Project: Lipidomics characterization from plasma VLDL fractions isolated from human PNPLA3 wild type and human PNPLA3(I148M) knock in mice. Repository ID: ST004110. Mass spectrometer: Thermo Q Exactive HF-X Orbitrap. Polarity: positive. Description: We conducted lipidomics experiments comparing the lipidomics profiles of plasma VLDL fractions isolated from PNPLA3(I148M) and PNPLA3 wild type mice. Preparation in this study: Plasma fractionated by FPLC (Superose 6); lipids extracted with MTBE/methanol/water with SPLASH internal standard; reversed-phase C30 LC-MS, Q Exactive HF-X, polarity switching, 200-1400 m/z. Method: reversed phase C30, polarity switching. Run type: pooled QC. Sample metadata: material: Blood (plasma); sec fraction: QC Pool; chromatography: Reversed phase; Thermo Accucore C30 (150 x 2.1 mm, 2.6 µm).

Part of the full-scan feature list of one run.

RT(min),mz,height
25.36,225.134,9.0e6
25.36,211.119,6.9e6
25.36,341.193,3.9e6
25.36,223.155,3.8e6
25.36,226.951,3.0e6
25.36,205.145,2.8e6
25.36,315.177,2.5e6
25.36,331.172,2.2e6
25.36,251.186,2.0e6
25.36,223.118,1.9e6
25.36,227.150,1.7e6
25.36,311.182,1.6e6
25.36,237.134,1.3e6
25.36,367.170,9.8e5
25.36,279.218,9.3e5
25.36,279.254,8.8e5
25.36,249.171,8.3e5
25.36,362.150,8.1e5
25.36,294.938,7.7e5
25.37,237.171,5.8e6
25.37,207.160,2.9e6
25.37,339.177,2.6e6
25.37,325.161,2.6e6
25.37,299.182,1.7e6
25.37,327.177,1.6e6
25.37,297.166,9.0e5
25.38,211.155,4.0e7
25.38,251.150,2.0e6
25.38,353.193,1.9e6
25.38,345.188,1.6e6
25.38,323.182,1.3e6
25.38,254.161,1.1e6
25.38,268.140,1.0e6
25.38,321.203,9.5e5
25.38,293.172,9.4e5
25.38,309.203,9.4e5
25.38,215.114,9.4e5
25.38,345.276,9.2e5
25.38,295.187,8.7e5
25.38,205.170,8.7e5
